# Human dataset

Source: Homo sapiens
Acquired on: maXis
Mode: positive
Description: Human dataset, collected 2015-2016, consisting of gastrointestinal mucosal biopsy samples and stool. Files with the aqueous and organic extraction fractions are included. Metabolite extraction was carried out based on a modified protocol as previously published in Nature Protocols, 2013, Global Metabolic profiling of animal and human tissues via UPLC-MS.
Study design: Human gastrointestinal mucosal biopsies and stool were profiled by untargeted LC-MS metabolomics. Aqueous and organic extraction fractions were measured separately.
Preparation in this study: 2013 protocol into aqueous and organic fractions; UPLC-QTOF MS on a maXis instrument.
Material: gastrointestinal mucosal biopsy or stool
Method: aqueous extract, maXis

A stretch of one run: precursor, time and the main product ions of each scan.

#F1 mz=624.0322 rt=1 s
622.0285 100
540.0049 12
477.9891 6
558.0137 4
475.9928 3
393.9690 3
455.9863 3
624.0346 2

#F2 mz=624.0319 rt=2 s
622.0281 100
540.0041 11
477.9883 5
558.0143 4
393.9686 3
455.9868 3
475.9924 3
624.0314 2
413.9753 2

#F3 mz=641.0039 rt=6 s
602.0220 100
518.0092 34
519.9995 31
581.9975 29
538.0031 29
446.2615 21
582.0439 20
274.9378 20
494.0033 20
393.9770 19
248.9765 18
286.0602 18
388.8828 18
169.0942 17

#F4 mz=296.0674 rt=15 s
104.1073 100
168.9626 59
236.9914 36
169.9824 33
180.9049 32
296.0645 26
184.0772 17
105.1085 16
170.0367 11
222.0946 9
156.8858 9
149.0878 9
132.0494 9
240.9231 8

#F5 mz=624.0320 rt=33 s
622.0284 100
540.0048 11
477.9883 5
558.0135 4
475.9923 3
393.9710 3
624.0327 3
455.9874 3
541.0094 2
413.9758 2

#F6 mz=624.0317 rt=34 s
622.0289 100
540.0045 13
477.9883 5
558.0132 4
393.9700 4
475.9920 3
624.0305 2
415.9717 2

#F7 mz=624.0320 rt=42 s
622.0285 100
540.0053 12
477.9875 5
558.0156 4
393.9706 3
475.9915 3
455.9847 2

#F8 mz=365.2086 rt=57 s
157.0964 100
185.1646 62
284.1220 59
262.1404 57
185.0892 49
147.1131 46
333.1759 40
334.1822 34
129.1013 32
130.0865 29
226.1184 24
141.1025 23
245.1165 22
256.1278 22

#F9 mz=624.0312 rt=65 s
622.0283 100
540.0039 13
477.9867 5
558.0152 4
475.9918 3
393.9702 3
455.9870 3
624.0286 2

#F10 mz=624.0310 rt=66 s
622.0286 100
540.0042 13
558.0134 5
477.9878 5
475.9909 4
393.9709 3
455.9862 3
624.0304 2

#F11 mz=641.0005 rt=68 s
602.0193 100
538.0264 50
582.0284 48
603.0333 45
136.0628 40
518.0203 40
508.8522 30
584.1178 30
436.1035 29
557.9527 29
103.0107 28
622.0228 28
540.0133 27
534.2992 24

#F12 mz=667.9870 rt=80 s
622.0267 100
540.0065 16
623.0308 15
602.0146 8
558.0089 5
393.9582 4
486.9730 3
624.0208 3
360.2159 3
170.9731 3
504.9181 3
549.2476 3
583.0089 3
463.9827 3

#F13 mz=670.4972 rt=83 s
622.0244 100
623.0236 35
624.0273 17
540.0053 16
598.3110 11
227.9297 10
441.2599 9
424.6913 9
558.9969 8
270.9805 8
147.1034 8
537.9951 8
471.0099 8
254.8932 8

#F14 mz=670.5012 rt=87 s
622.0266 100
623.0297 38
602.0194 15
539.9962 14
496.8161 14
603.0366 11
355.1683 10
466.4725 10
251.1039 10
338.0769 10
135.0316 10
376.8268 10
447.8226 9
308.9387 9

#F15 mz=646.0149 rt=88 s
644.0071 100
401.3438 11
327.1591 11
320.0881 10
354.2687 10
363.0202 10
489.7217 10
152.0566 10
593.8258 10
483.7458 10
504.6676 9
214.0641 9
540.8978 9
378.8539 9

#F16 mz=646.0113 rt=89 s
644.0104 100
494.9060 12
523.0422 11
271.1067 10
298.9290 10
563.8209 10
230.8959 9
184.1190 9
282.1120 9
439.7440 9
467.9050 9
602.0407 9
264.0973 8
377.3292 8

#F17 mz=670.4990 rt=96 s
622.0282 100
623.0260 40
624.0423 18
539.9976 15
622.7066 13
477.9871 12
305.9551 10
600.4352 10
551.2504 10
587.0508 10
477.0154 9
267.9797 9
639.0462 9
104.0476 9

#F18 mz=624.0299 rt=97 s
622.0285 100
540.0048 13
477.9888 5
558.0164 4
393.9705 3
455.9856 3
475.9928 2
413.9748 2
624.0309 2

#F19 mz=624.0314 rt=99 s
622.0280 100
540.0043 12
477.9875 5
558.0146 4
475.9927 3
455.9871 3
393.9703 3
624.0308 3
413.9746 2

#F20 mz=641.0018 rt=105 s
602.0170 100
603.0164 34
582.0224 23
538.0028 20
563.0087 19
623.0032 19
136.0558 18
286.2823 18
414.3822 18
622.0273 17
360.1592 17
471.4028 17
356.9146 16
380.0673 16

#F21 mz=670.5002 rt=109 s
622.0280 100
623.0172 48
112.0503 18
602.0260 16
624.0112 16
540.0140 16
395.3776 13
399.0148 12
535.9657 12
308.8617 12
650.9849 11
152.0640 11
330.9317 11
417.9632 11

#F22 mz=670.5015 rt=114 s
622.0243 100
623.0289 34
602.0604 11
242.1188 10
622.9091 10
602.0183 9
353.9281 9
599.9429 9
540.0791 9
522.0051 8
308.9423 8
519.0764 8
550.5125 8
376.4136 8

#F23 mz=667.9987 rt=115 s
622.0286 100
540.0016 12
623.0278 12
558.0162 8
541.6575 5
624.0398 5
112.9941 5
285.0278 4
364.8771 4
455.9942 4
466.5286 4
409.2089 4
485.8583 4
265.2565 4

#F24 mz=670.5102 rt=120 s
622.0310 100
623.0314 43
624.0119 13
540.0302 12
514.8228 12
540.0042 11
641.3023 11
624.7632 10
307.0388 10
535.0310 10
668.0095 10
638.9910 9
479.9889 9
540.0173 8

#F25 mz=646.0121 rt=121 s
644.0046 100
443.7216 10
331.9248 9
213.1654 9
622.0600 8
450.1844 7
519.1670 7
520.0089 7
572.4832 7
622.0056 7
321.2108 6
396.9781 6
522.0414 6
553.1680 6

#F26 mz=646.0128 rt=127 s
644.0056 100
337.1444 16
340.2321 12
407.9657 12
513.4327 12
340.8932 12
540.9997 12
228.1280 11
402.9843 11
447.5026 11
479.1128 11
152.0493 10
404.9083 9
451.0926 9

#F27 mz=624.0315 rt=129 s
622.0278 100
540.0044 13
558.0133 4
477.9881 4
393.9703 4
475.9901 3
455.9851 3
413.9750 2
624.0303 2
415.9717 2
541.0045 2

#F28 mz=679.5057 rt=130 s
622.0277 100
558.0044 12
305.9620 12
622.2236 11
462.9459 11
632.1121 10
520.0103 10
585.3257 10
548.8139 10
136.0651 10
520.1922 10
475.9922 9
463.9141 9
563.2964 9

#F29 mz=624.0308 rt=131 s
622.0280 100
540.0050 13
477.9873 5
558.0154 5
393.9706 4
475.9931 3
455.9850 3
413.9738 2
624.0310 2
541.0063 2

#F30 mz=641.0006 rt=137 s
602.0218 100
457.9812 28
537.9830 28
522.0233 24
517.9937 24
263.0731 23
354.8497 21
361.8762 20
384.9759 20
353.9626 20
318.8560 19
640.9999 19
269.9872 18
355.3035 18

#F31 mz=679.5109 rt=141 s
622.0264 100
602.0321 13
371.0386 12
623.0275 11
471.9000 10
592.4591 9
540.0492 9
372.9156 9
419.2337 9
459.1938 8
560.1503 8
364.8656 8
524.4633 8
615.0016 8

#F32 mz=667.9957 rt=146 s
622.0258 100
540.0023 13
623.0240 12
624.0411 7
558.0104 6
477.9850 5
586.8094 5
136.0581 4
413.7504 4
232.9295 4
291.9233 4
366.2124 4
216.1424 4
422.7945 4

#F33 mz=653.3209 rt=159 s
653.3223 100
259.1064 35
175.1197 28
461.2027 24
602.0202 22
203.1029 19
231.1058 17
324.1389 15
515.7311 14
259.1362 13
640.7231 13
609.3049 13
636.3027 13
367.3334 12

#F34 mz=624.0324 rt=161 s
622.0290 100
540.0047 12
477.9877 4
558.0157 4
475.9934 3
455.9868 3
393.9702 2
624.0324 2
413.9779 2

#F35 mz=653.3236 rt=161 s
653.3230 100
259.1072 19
622.0328 14
360.1904 13
461.2050 11
259.1384 11
120.0805 10
157.0995 10
175.1154 10
121.1020 9
276.1659 9
136.0675 9
602.0229 8
582.3015 8

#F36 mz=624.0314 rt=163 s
622.0286 100
540.0049 13
558.0135 5
477.9883 5
393.9705 3
475.9934 3
624.0289 3
455.9858 2
413.9762 2
331.9544 2

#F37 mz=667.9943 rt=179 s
622.0281 100
623.0267 27
540.0184 15
602.0168 14
541.0092 10
482.5169 9
370.1555 9
266.9025 8
642.3360 8
377.1592 8
607.2382 8
394.8318 8
632.1724 8
380.1102 8

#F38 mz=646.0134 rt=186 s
644.0030 100
438.0637 15
395.9797 15
598.9054 14
567.5562 13
129.0969 13
284.9877 13
297.1530 13
176.9979 13
510.0071 12
624.5895 12
634.8126 12
183.1241 12
476.0035 12

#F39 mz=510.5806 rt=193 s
136.0750 100
488.2808 71
110.0700 55
201.0849 52
175.1173 50
304.1619 42
181.1062 41
365.1977 34
185.1299 33
173.0860 32
337.1974 31
269.1232 30
287.1267 30
215.1366 28

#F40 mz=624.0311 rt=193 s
622.0283 100
540.0042 10
477.9868 4
558.0156 4
393.9708 3
624.0305 3
475.9920 3
455.9858 2
415.9706 2

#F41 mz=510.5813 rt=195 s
136.0730 100
175.1147 70
110.0710 61
488.2741 48
417.2431 22
266.1237 22
337.1935 21
209.1005 20
287.1349 19
181.1087 19
173.0893 18
304.1595 17
337.1568 16
365.1894 16

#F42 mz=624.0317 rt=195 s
622.0280 100
540.0045 14
477.9879 5
558.0155 5
624.0302 3
475.9922 3
455.9862 3
393.9686 3
413.9752 3
415.9711 2

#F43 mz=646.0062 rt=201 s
644.0020 100
400.8896 16
566.3236 15
158.1288 14
630.6320 13
138.0573 13
444.1996 13
241.1381 12
397.2240 12
487.7596 12
537.3075 12
626.3760 12
570.7749 12
623.2866 12

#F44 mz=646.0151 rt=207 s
644.0085 100
408.0665 12
129.1041 12
559.2655 12
573.9082 12
232.0831 11
217.0730 11
416.1631 11
547.1697 10
259.1401 10
478.2902 10
171.1112 10
309.9402 10
443.8057 10

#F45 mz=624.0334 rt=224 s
622.0283 100
540.0041 12
558.0157 6
477.9897 5
475.9934 4
624.0342 3
393.9694 3
455.9873 2
413.9758 2
415.9729 2

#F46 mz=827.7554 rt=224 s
129.1018 100
226.1185 19
213.0858 15
240.1324 15
244.1294 14
313.1878 13
656.3560 13
209.0927 12
183.1480 11
185.0904 11
258.1087 11
217.0809 9
716.2922 9
544.2072 9

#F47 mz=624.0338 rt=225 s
622.0281 100
540.0047 12
477.9876 5
558.0146 4
393.9694 3
475.9923 3
413.9780 2
129.1007 2
624.0320 2

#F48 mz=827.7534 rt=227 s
129.1017 100
226.1175 30
244.1300 26
213.0859 25
240.1341 20
183.1488 16
187.0716 14
102.0544 12
387.1641 12
442.2238 11
544.2076 11
344.1279 10
185.0908 10
258.1065 9

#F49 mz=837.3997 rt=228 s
129.1026 100
240.1330 33
242.1868 31
209.1011 22
213.0863 21
226.1175 21
457.2253 19
585.2390 17
313.1849 16
244.1295 16
181.1338 15
185.0923 15
689.2819 15
670.0227 13

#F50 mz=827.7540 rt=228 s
129.1019 100
226.1176 26
213.0863 24
244.1290 23
240.1331 18
216.1336 13
102.0557 11
187.0707 11
313.1882 11
185.0920 10
240.0949 10
344.1276 10
258.1067 9
544.2040 9

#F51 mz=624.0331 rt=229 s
622.0287 100
540.0058 12
558.0142 5
477.9893 5
455.9856 3
393.9705 3
624.0327 3
413.9757 2
475.9923 2
129.1021 2

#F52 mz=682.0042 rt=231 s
622.0276 100
159.0886 20
280.1396 19
186.1258 15
136.0723 15
169.0996 14
530.4515 13
539.9824 13
654.6978 12
95.0642 11
138.0574 11
493.2255 11
593.5695 11
458.2053 11

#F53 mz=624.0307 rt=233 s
622.0283 100
540.0042 12
477.9877 5
558.0157 4
475.9919 3
129.1015 3
393.9698 3
455.9837 2
541.0067 2
624.0303 2

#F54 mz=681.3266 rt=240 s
622.0273 100
511.2224 53
171.1124 34
623.0351 30
237.1255 30
199.1046 28
558.0143 23
136.0737 22
602.0253 22
314.1151 21
512.2247 19
567.2338 18
362.1697 18
540.0170 18

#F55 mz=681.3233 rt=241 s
622.0269 100
511.2178 53
129.1006 37
181.0975 32
344.1535 31
136.0745 27
313.1261 24
227.0990 24
237.1229 23
244.1236 21
362.1682 18
103.0492 17
649.9973 16
198.1271 15

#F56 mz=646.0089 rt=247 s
644.0043 100
427.2370 15
449.4586 15
256.1309 15
136.0707 14
422.2622 13
183.1537 13
592.5128 13
202.0855 12
542.2461 12
171.1212 12
539.2933 12
354.1754 12
530.2818 12

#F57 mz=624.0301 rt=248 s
622.0286 100
540.0056 12
558.0147 5
477.9881 4
475.9920 4
393.9688 3
455.9866 3
415.9731 2
624.0325 2

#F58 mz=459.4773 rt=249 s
110.0710 100
136.0742 97
237.1217 61
235.1187 51
166.0620 47
147.1141 46
257.1371 38
130.0863 32
120.0802 31
198.0881 28
162.1045 27
174.0880 26
285.1347 26
207.1196 24

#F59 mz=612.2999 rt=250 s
237.1210 100
265.1139 44
110.0709 35
238.1245 29
129.1022 27
235.1180 27
477.2404 26
355.1772 25
136.0717 23
589.3304 23
524.5912 21
175.1226 21
137.0762 19
147.1126 19

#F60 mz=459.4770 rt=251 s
110.0704 100
136.0749 98
237.1222 54
235.1164 46
120.0812 38
166.0608 31
135.0685 24
207.1225 24
283.1446 23
162.0996 22
400.1626 19
192.1007 19
129.1009 19
257.1369 18

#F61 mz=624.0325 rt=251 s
622.0281 100
540.0057 12
477.9871 5
558.0139 4
624.0321 3
393.9688 3
475.9928 3

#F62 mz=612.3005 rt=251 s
237.1236 100
110.0718 59
207.1218 50
166.0610 44
235.1220 44
192.1058 43
265.1152 43
136.0725 43
257.1370 40
246.1841 34
589.3326 34
120.0800 33
238.1268 33
440.7043 29

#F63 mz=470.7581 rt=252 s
120.0804 100
233.1607 52
446.2643 39
248.1545 39
110.0737 32
282.1496 32
349.1977 30
416.1523 25
129.1013 22
136.0730 21
214.1196 21
207.1087 20
365.0559 19
231.9254 19

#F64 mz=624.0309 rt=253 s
622.0287 100
540.0040 12
477.9877 5
558.0142 4
475.9942 3
393.9692 3
455.9861 3

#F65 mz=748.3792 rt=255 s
203.1020 100
172.1066 33
564.2804 29
318.1317 26
396.2277 26
283.1346 25
226.1158 24
204.0998 23
323.1366 23
466.7526 22
127.0862 22
565.2895 21
726.3541 20
730.3896 20

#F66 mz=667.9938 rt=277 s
622.0231 100
136.0760 24
141.1013 21
623.0300 19
641.0255 19
110.0687 18
294.1586 18
213.0857 17
389.1461 16
201.1256 15
520.1427 15
559.0208 15
269.2030 14
171.1112 14

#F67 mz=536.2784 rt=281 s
251.1213 100
120.0804 65
206.1008 52
446.2601 48
248.1593 45
104.0531 37
282.1426 30
233.1650 25
199.1064 24
279.1151 23
230.1460 22
158.0934 20
181.0973 20
207.1117 19

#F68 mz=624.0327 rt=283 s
622.0284 100
540.0042 12
477.9894 5
558.0144 4
455.9858 3
393.9689 3
475.9919 3
624.0313 2

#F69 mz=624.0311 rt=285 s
622.0284 100
540.0049 13
477.9874 5
558.0140 4
393.9698 3
624.0309 3
455.9850 3
475.9930 2

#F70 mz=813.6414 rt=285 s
216.0975 100
344.1541 36
380.1643 29
327.1315 27
285.1410 26
256.1424 25
257.1255 24
298.1521 22
233.1287 21
213.0852 21
761.8676 21
693.8163 20
284.1269 19
167.0833 19

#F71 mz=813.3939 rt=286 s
216.0968 100
213.0890 75
344.1525 59
284.1323 50
156.0785 39
605.2804 39
327.1293 38
397.2119 33
258.1108 32
129.1019 31
450.2070 31
548.2549 27
199.0697 26
704.8381 26

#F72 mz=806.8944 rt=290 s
216.0981 100
156.0754 58
213.0883 50
344.1528 47
605.2820 47
240.0995 39
169.1022 38
233.1237 38
667.8479 29
159.0907 27
644.0295 27
549.2602 26
105.0650 26
284.1331 26

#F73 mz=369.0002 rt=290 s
243.9349 100
244.9702 100
171.9663 89
127.0945 88
329.9553 87
237.8888 86
327.9699 85
268.9778 83
322.2070 83
279.9836 82
249.9639 81
355.9487 80
286.9377 77
288.9661 77

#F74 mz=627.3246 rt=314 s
624.0291 100
129.1015 36
203.0977 25
201.1249 22
454.2688 22
625.0405 20
185.0880 18
389.9318 17
597.2487 17
185.1604 17
110.0694 16
556.5716 16
293.9573 16
327.9411 16

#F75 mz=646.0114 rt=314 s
644.0098 100
313.1264 16
242.1592 15
227.1043 14
129.1263 14
522.2374 14
533.8076 13
453.2471 13
328.1934 13
110.0726 13
136.0791 13
578.5616 13
197.1255 12
219.1109 12

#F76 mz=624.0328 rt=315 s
622.0286 100
540.0043 12
558.0159 6
477.9881 6
475.9924 3
455.9858 3
393.9710 3
624.0328 3
413.9759 3

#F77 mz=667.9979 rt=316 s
622.0254 100
129.1009 16
623.0314 15
215.1345 10
217.1335 9
187.0718 9
534.7183 8
540.0066 8
544.6401 8
382.3954 8
220.1167 8
254.1472 8
494.2160 8
572.7264 8

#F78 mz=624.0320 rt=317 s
622.0289 100
540.0053 11
558.0160 5
477.9879 4
475.9929 4
393.9705 3
455.9864 2
624.0331 2
331.9540 2

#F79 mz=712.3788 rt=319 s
258.1084 100
240.0984 84
357.1687 67
129.1028 38
244.1224 36
183.0787 36
145.0614 33
201.0884 29
260.0817 29
200.1407 28
216.1403 28
241.1034 28
143.0808 26
114.0571 26

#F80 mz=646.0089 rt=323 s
644.0062 100
110.0685 37
622.0187 24
279.1151 23
251.1188 20
611.3356 19
353.2285 19
623.0317 16
201.1247 16
612.3447 15
481.2458 15
207.1128 14
191.0783 14
139.0507 14

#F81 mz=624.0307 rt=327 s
622.0287 100
540.0042 13
477.9903 5
558.0160 4
393.9704 3
624.0314 3
413.9785 2
475.9926 2
541.0042 2

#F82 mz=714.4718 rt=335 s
129.1019 100
187.1446 54
136.0742 47
260.1057 38
120.0794 26
215.1388 26
110.0708 21
157.0582 19
676.3705 18
385.2099 18
249.1227 17
149.0737 17
521.2626 17
259.0977 17

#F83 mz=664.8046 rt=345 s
622.0270 100
540.0085 24
623.0428 20
120.0782 19
159.0861 12
460.2473 11
559.5201 11
155.0905 10
494.2695 10
477.9903 10
519.8436 10
596.8055 9
155.1203 9
214.9098 9

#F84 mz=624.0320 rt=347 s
622.0291 100
540.0045 13
477.9890 5
558.0159 5
624.0310 4
455.9865 3
393.9698 3
413.9757 3
475.9937 2

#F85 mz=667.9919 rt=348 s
622.0291 100
623.0250 23
624.0275 14
638.4233 11
110.0679 10
129.1009 10
229.1123 9
326.1919 9
235.1434 9
269.1150 9
540.0075 9
558.0038 8
380.6579 8
586.9551 8

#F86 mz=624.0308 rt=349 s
622.0289 100
540.0043 13
477.9898 6
558.0162 5
393.9684 3
624.0290 3
455.9868 3
475.9911 3
415.9722 2
331.9546 2

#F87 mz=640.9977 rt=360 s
602.0248 100
120.0829 23
129.1015 19
511.2394 16
151.0914 16
231.0353 15
636.8552 14
603.0281 14
424.9544 13
255.1000 13
185.1740 13
350.7119 13
405.2452 13
427.1901 12

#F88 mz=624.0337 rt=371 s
622.0288 100
540.0055 13
477.9886 5
558.0156 5
475.9906 3
393.9690 3
415.9696 2
455.9876 2
413.9745 2
624.0334 2
541.0102 2

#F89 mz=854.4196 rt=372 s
120.0799 100
129.1029 92
136.0739 44
204.0817 31
384.1411 31
114.0906 30
148.0575 29
240.0925 28
262.1129 28
303.1630 28
518.3019 27
129.0685 27
491.2343 27
130.0477 27

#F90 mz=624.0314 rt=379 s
622.0288 100
540.0058 11
477.9890 5
558.0151 4
455.9860 3
393.9698 3
624.0322 3
475.9921 2

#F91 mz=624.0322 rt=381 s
622.0287 100
540.0048 12
477.9887 5
558.0154 4
393.9719 3
455.9856 3
624.0323 3
475.9931 2
413.9739 2
